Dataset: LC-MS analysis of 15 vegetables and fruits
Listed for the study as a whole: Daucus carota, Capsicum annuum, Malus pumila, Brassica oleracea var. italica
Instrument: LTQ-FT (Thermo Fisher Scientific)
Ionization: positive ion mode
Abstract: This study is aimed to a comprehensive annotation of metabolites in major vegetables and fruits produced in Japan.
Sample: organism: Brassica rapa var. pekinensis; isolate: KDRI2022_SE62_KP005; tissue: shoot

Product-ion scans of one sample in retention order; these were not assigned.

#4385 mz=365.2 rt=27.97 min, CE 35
strong (>30%): 319.9 302.0
weak (<5%): 284.0

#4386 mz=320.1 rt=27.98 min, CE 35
strong (>30%): 302.0
medium (5-30%): 284.0
weak (<5%): 139.9 313.9 158.0 311.3

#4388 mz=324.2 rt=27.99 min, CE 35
strong (>30%): 268.1
weak (<5%): 212.0

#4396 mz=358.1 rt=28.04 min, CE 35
strong (>30%): 351.4 348.3 349.1 244.1 340.0 268.1 229.1 129.0
medium (5-30%): 196.0 320.4 147.0 346.3 352.1 312.1 269.0 350.1 291.9 313.4 215.1 335.5 290.6 229.9 345.6 276.7 286.1 326.1 271.9 177.3 311.1 342.5 161.1 242.1 332.8 213.1 330.2 212.0

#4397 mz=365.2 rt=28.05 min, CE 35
strong (>30%): 319.9 302.0
weak (<5%): 284.1

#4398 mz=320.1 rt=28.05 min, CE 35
strong (>30%): 302.0
medium (5-30%): 284.0 139.9
weak (<5%): 314.0 141.0

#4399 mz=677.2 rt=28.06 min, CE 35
strong (>30%): 358.2 531.1 627.8 659.3 658.6 515.0 611.0 468.0 667.6
medium (5-30%): 433.0 496.2 391.3 636.3 660.7 631.2 540.8 557.3 495.0 579.1 417.1 461.0 588.9 637.0 439.1 597.0 299.1 490.4 646.9 558.0 373.3 372.2 601.5 308.0 562.4 444.3 571.1

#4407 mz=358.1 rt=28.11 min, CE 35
strong (>30%): 348.6 351.7 244.1 147.0 352.6
medium (5-30%): 298.0 349.3 345.7 340.0 341.0 343.3 129.0 129.9 168.9 350.3 321.0 300.1 346.6 313.2 330.0 202.0 328.6 312.5 294.2 271.2 338.5 311.5 269.0 316.9 196.1 287.0 283.1 323.1 195.1 241.9 326.2

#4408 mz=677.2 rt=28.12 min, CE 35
strong (>30%): 658.6
medium (5-30%): 659.5 557.2 358.2 490.5 531.0 668.9 485.9 569.6 640.2 640.9 553.5 639.5 558.4 515.5 634.5 347.3 391.5 489.4 442.9 660.4 667.3 540.3 578.9 438.3 227.0 575.5
weak (<5%): 367.3 368.8 355.9 343.4 339.1 413.0 576.2 384.1 415.2

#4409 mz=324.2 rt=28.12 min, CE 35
strong (>30%): 268.1

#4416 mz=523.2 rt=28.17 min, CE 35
strong (>30%): 341.2
medium (5-30%): 182.9 179.1 361.1

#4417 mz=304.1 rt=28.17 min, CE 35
strong (>30%): 286.1 170.9
medium (5-30%): 229.0 143.0 225.0 234.0 297.5 207.5 295.2
weak (<5%): 185.0 286.9 262.9

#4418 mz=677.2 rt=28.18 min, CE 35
strong (>30%): 658.7 358.0 490.3 659.7 486.1 571.1
medium (5-30%): 641.3 631.4 471.0 529.3 650.4 275.4 391.3 645.8 245.3 597.0 491.3 337.3 558.2 613.1 457.9 633.5 526.2 577.2 531.0 625.8 425.5 378.8 677.1 385.2 486.7 468.1 572.3 543.4 360.9 515.4

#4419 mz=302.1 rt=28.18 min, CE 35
strong (>30%): 284.1
medium (5-30%): 266.1 158.0 139.8 292.8 185.0
weak (<5%): 111.9

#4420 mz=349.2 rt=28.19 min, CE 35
strong (>30%): 304.0
medium (5-30%): 286.1 331.1 342.7 337.5 340.3
weak (<5%): 285.4 209.0 326.6 343.3

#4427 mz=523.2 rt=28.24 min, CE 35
strong (>30%): 341.2
medium (5-30%): 182.9 179.0 361.2

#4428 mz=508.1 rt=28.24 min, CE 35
strong (>30%): 225.0 345.8
medium (5-30%): 386.8 207.0 469.6 489.9 494.6 284.0 470.3
weak (<5%): 499.3 183.0 413.4 436.0 368.5

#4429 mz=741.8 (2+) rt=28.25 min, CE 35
strong (>30%): 724.0 676.3 777.4 848.4 732.9 949.6
medium (5-30%): 715.1 626.8 670.3 688.1 490.3 391.4 1252.4 789.3 599.5 617.1 993.2 1092.4 706.1 849.5 619.3 1123.6 722.9 1074.5 609.0 778.5 1036.5 618.2 1124.7 771.3 652.3 807.2 975.4 716.7 516.2 534.2

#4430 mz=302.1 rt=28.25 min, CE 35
strong (>30%): 284.0
medium (5-30%): 266.1 157.9 139.9 292.8 112.0
weak (<5%): 202.1

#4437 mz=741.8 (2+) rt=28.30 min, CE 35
strong (>30%): 777.3 676.3 723.8 490.2 848.5 949.4 391.2 724.5
medium (5-30%): 1252.5 714.9 688.2 1123.5 1036.5 670.3 789.2 723.2 626.7 618.0 706.3 993.4 619.3 1092.3 975.3 778.5 771.3 830.3 1093.4 617.2 732.9 1074.3 807.3 847.7 808.2 534.0 677.3 652.2

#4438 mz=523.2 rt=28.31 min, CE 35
strong (>30%): 341.1
medium (5-30%): 182.9 361.2 179.0

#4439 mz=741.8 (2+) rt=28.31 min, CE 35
strong (>30%): 777.3 723.9 676.3 848.4 733.0 724.5 391.3 490.3 1123.4 778.3
medium (5-30%): 1036.5 677.4 1252.6 949.4 789.2 619.3 714.9 618.1 627.0 670.2 1074.5 599.2 688.3 771.3 706.2 950.4 1193.4 849.4 846.1 807.3 808.4 609.2 993.3 447.2 1092.3 975.4

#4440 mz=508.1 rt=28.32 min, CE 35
strong (>30%): 225.1 345.9
medium (5-30%): 490.2 387.1 369.0 386.4 284.1 207.1 469.0 361.0 379.2 183.1 493.0
weak (<5%): 439.1 445.9 500.0 472.0 164.2 459.4 230.0 333.3 356.9 320.0 410.1

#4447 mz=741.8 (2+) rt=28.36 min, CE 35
strong (>30%): 724.0 777.4 676.4 848.4 391.3
medium (5-30%): 490.2 732.9 1123.5 949.4 723.4 1036.4 617.9 1252.5 789.2 688.4 619.1 608.7 670.4 1124.5 714.8 1074.3 771.3 778.5 807.3 626.8 635.1 975.4 1092.2 706.1 715.4 447.3 1056.4 957.3 711.5 1037.8 1253.6

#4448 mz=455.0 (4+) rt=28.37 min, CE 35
strong (>30%): 568.9
medium (5-30%): 562.9 446.0 468.8 445.0 524.5 427.0 602.5 293.1 487.6 414.3 539.2 509.6 576.9 667.1
weak (<5%): 543.9 533.4 571.0 530.3 443.7 588.6 702.4 437.1 393.7 415.4 557.0

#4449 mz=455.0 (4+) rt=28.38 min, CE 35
strong (>30%): 569.0
medium (5-30%): 468.8 427.0 445.0 487.6 446.0 602.5 562.8 524.6 414.3 293.1 533.1 758.8 576.9 702.5
weak (<5%): 443.7 530.6 666.9 437.5 509.6 543.9 418.1 207.7 588.3 401.5 226.1 394.0

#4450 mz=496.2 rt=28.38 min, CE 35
strong (>30%): 334.1
medium (5-30%): 179.0 450.2
weak (<5%): 341.2 486.6 288.2 477.9

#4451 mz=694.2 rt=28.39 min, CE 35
strong (>30%): 532.1
medium (5-30%): 308.1
weak (<5%): 651.4

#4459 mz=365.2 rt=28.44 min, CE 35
strong (>30%): 319.9 302.1
medium (5-30%): 348.1

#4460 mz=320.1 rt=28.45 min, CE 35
strong (>30%): 302.0
medium (5-30%): 283.9 141.0 313.9 303.0
weak (<5%): 139.9 201.1 158.0
